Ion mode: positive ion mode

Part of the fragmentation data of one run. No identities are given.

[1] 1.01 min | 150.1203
strong (>30%): 134.0956 135.1036
medium (5-30%): 98.9757 105.0535 108.0858 116.9834 124.0142 132.0776 134.9359 136.1083

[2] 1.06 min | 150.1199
strong (>30%): 134.0973 135.1022
medium (5-30%): 98.9759 107.0722 108.0827 120.0798 134.9820 136.1082 137.1106 148.1099

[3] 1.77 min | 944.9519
strong (>30%): 129.8932 259.0432 421.7662 612.9766 721.8641 734.7001 795.8763 824.7905 943.1903

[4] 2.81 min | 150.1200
strong (>30%): 134.0957 135.1028
medium (5-30%): 108.0899 120.0815 130.0657 136.1081
weak (<5%): 91.0548 121.0851

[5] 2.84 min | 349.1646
strong (>30%): 110.0663 125.0711 161.9354 167.0426 179.0388 213.0294 234.9355 243.9116 287.1500 324.9064

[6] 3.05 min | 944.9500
strong (>30%): 107.9720 292.1021 345.1842 470.3416 613.8592 614.9839 736.6221 745.8331 819.3985 943.2029

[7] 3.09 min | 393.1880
strong (>30%): 176.0716 182.1145 187.0897 205.9124 222.9577 255.1046 290.8447 295.1301 306.0782 318.1230

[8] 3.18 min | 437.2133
strong (>30%): 143.1243 163.0720 179.0442 236.9776 300.0669 304.1347 323.1511 349.9626 391.1296 435.2284

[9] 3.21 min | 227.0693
strong (>30%): 154.0656 181.0759 199.0872
medium (5-30%): 90.9503 101.9509 118.9678 119.0885 179.0390 182.0782 225.1503

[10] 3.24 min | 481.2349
strong (>30%): 164.9252 206.0871 224.1008 229.8786 268.8987 290.8860 337.9024 387.8315 438.8034 477.4909

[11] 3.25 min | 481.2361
strong (>30%): 149.1072 175.1119 236.1333 254.8802 288.8901 345.0144 362.9030 366.9671 397.8501 459.7544

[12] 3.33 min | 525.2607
strong (>30%): 146.1740 159.1067 224.1603 332.9343 351.3460 358.3791 359.0727 367.9400 389.0276 410.9205

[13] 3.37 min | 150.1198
strong (>30%): 134.0951 135.1031
medium (5-30%): 93.0693 94.0761 104.0562 107.0722 113.9927 120.0810 134.1288 136.1090

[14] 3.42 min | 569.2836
strong (>30%): 163.0342 166.0773 221.0396 347.0543 353.0229 366.0680 452.8717 471.1798 474.2346 480.0337

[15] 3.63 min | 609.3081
strong (>30%): 150.0612 205.0967 237.1404 249.1240 307.1588 325.1617 408.1172 491.0403 562.7664 607.3115

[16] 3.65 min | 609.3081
strong (>30%): 200.1028 275.1812 329.0132 398.8989 436.3304 466.2250 467.8895 476.8082 483.4322 527.2520

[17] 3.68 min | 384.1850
strong (>30%): 123.0432 180.0953 201.1740 223.0948 325.1906 331.2115 334.8689 337.6754 338.9712 382.2157

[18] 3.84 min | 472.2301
strong (>30%): 269.0978 303.1436 354.8839 368.1539 382.9009 391.6778 397.7986 457.0063 469.2533 470.2957

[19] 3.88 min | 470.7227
strong (>30%): 133.0851 155.0982 177.1064 185.0431 221.1402 257.0614 260.0503 290.0346 313.6596 414.4257

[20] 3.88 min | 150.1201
strong (>30%): 120.0808 134.0960 135.1037
medium (5-30%): 105.0519 114.9531 118.0722 121.0907 136.1086
weak (<5%): 91.0549 107.0728

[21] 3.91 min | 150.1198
strong (>30%): 134.0977 135.1040
medium (5-30%): 91.0646 93.0609 94.0627 105.0729 120.0797 121.0831 132.0798 136.1091

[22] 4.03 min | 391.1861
strong (>30%): 149.0199 155.1108 163.1336 245.9652 249.0951 261.1398 277.0799 285.0540 333.1600 389.2449

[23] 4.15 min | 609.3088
strong (>30%): 356.9896 415.2033 423.4353 468.1125 468.2484 470.2766 472.3245 476.6683 543.6682 550.2589

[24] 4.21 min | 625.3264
strong (>30%): 343.1652 468.2495 469.2538 593.3311 594.3331
medium (5-30%): 98.0650 261.1167 290.0412 533.3240 595.3319

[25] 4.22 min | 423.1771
strong (>30%): 196.9453 214.9133 234.9298 246.8800 309.9764 340.4199 341.9565 352.0400 379.1712 408.2901

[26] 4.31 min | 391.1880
strong (>30%): 95.0593 108.0816 128.9921 172.9930 214.0418 221.1134 237.1005 258.0577 279.0937 285.3491

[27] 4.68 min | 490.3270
strong (>30%): 273.2227 383.2953 412.3236 430.3305 431.3309
medium (5-30%): 178.1216 255.2097 384.2902 413.3185 472.3430

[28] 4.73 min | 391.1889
strong (>30%): 58.9048 103.0095 132.9597 154.9867 195.0091 208.0660 237.0732 253.0883 292.0854 389.1909

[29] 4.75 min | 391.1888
strong (>30%): 113.0557 203.1067 211.0970 234.0006 237.1223 264.0550 277.1559 289.1373 335.1934 350.9994

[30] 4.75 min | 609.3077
strong (>30%): 146.0958 166.0836 188.1041 190.1157 192.0965 221.8660 238.1409 293.1339 351.2045 456.2155

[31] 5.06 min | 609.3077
strong (>30%): 124.0789 133.0894 144.0760 146.0896 157.0847 254.1466 261.1391 296.8970 419.2564 607.3246

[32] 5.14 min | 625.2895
strong (>30%): 102.0650 124.0804 133.0859 146.0932 155.0967 168.1040 177.1113 190.1136
medium (5-30%): 221.1488 259.8829

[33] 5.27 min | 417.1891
strong (>30%): 297.1634 327.1741
medium (5-30%): 103.0398 109.1021 117.0689 119.0841 298.1814 328.1764 358.1908 387.1938

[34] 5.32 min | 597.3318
strong (>30%): 180.1015
medium (5-30%): 107.9617 112.9393 113.1255 133.0859 179.0952 188.1040 367.2723 412.3540 562.2618

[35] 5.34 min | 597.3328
strong (>30%): 180.1013 181.1041
medium (5-30%): 124.0805 149.0243 149.0851 164.9070 305.1770 327.1645 375.2000 511.2746

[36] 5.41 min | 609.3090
strong (>30%): 113.0747 188.1013 283.1616 287.0799 349.1597 473.0695 549.2239 593.5867 607.3191 607.4321

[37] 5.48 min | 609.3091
strong (>30%): 107.9658 124.0775 134.0887 209.0747 226.9518 326.0380 387.0672 436.9706 439.8375 607.3221

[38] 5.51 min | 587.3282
strong (>30%): 177.1255 207.1001 263.1646
medium (5-30%): 121.0679 126.0148 219.1313 264.1700 357.0622 379.1759 585.2678

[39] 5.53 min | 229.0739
strong (>30%): 151.0384
medium (5-30%): 101.9517 103.9670 105.0341 105.0677 112.1137 114.9573 123.0431 125.9364 131.0867

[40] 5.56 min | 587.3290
strong (>30%): 177.1286 207.1045
medium (5-30%): 121.0682 163.0747 217.1202 263.1631 264.1709 350.8608 356.2155 485.2798

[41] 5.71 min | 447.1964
strong (>30%): 185.1584 327.1743 387.1994 405.2009 417.2079
medium (5-30%): 231.0593 245.0584 319.0748 357.1859 445.2122

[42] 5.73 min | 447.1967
strong (>30%): 327.1782
medium (5-30%): 110.9703 155.1447 245.0617 297.1670 328.1713 357.1828 361.2097 387.1971 417.2110

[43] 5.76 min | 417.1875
strong (>30%): 185.1561 327.1791 328.1872 387.1987
medium (5-30%): 125.0580 155.1427 215.0520 297.1692 320.8909 360.6656

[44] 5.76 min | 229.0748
strong (>30%): 151.0375
medium (5-30%): 105.0332 111.0437 144.9781 152.0447 152.9148 164.9021 167.0867 169.0604 189.1562

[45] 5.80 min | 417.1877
strong (>30%): 327.1775 387.2038
medium (5-30%): 113.1343 185.1587 224.9423 245.0680 259.0859 297.1648 328.1693 357.1871

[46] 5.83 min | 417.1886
strong (>30%): 185.1572 245.0639 327.1743 357.1842 387.1973 415.2798
medium (5-30%): 125.1317 267.0453 297.1679 328.1750

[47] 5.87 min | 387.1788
strong (>30%): 327.1783
medium (5-30%): 113.0979 155.1427 161.9711 189.0933 215.0545 297.1726 305.1218 327.2441 328.1822

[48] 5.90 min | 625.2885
strong (>30%): 210.1206 269.1662 309.2167 344.1683 381.1891 435.2666 513.1219 600.0674 622.0770 623.3363

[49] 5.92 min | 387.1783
strong (>30%): 125.1340 185.1547 297.1624 327.1773
medium (5-30%): 111.0480 143.1461 221.1136 265.2430 328.1798 349.0222

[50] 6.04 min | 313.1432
strong (>30%): 135.0457 161.0972 163.0725 177.1292 178.1273 189.0415 204.0913 207.0528 283.1529
medium (5-30%): 225.0583

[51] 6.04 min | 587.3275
strong (>30%): 177.1277 207.1003 263.1643
medium (5-30%): 161.0595 163.0769 178.1310 208.1031 264.1684 265.1882 283.8857

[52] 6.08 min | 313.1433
strong (>30%): 161.0968 177.1257 189.0422 283.1501
medium (5-30%): 178.1240 188.1177 204.0887 207.0545 225.0683 268.2994

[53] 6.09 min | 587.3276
strong (>30%): 177.1285 207.1002 263.1647
medium (5-30%): 163.0748 178.1305 208.1033 217.1188 221.9281 251.1355 585.3130

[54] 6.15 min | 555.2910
strong (>30%): 289.1544
medium (5-30%): 233.0907 290.1578 307.1657
weak (<5%): 177.0278

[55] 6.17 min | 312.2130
strong (>30%): 98.9853 161.0967 177.1273
medium (5-30%): 102.0303 133.0639 139.1129 158.9638 163.0801 189.0439 283.1519

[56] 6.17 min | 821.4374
strong (>30%): 289.1535
medium (5-30%): 194.9399 289.0765 290.1623 344.8855 385.3938 386.9034 431.2325 540.9122 773.5289

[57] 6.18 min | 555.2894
strong (>30%): 233.0871 289.1543
medium (5-30%): 155.0412 177.0326 201.1571 290.1579 307.1674 488.8206 553.2542 553.2864

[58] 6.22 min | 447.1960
strong (>30%): 185.1499 215.0475 327.1774 357.1899 387.2023 417.2091 418.2109
medium (5-30%): 245.0618 275.0737 328.1752

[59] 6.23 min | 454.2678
strong (>30%): 313.2706 314.2779
medium (5-30%): 155.0058 198.1901 221.2258 239.2329 239.2751 273.0162 370.1380 443.1702

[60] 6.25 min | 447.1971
strong (>30%): 275.0720 327.1762 328.1786 357.1881 387.1960 417.2098 418.2129
medium (5-30%): 245.0624 318.9084 445.3178
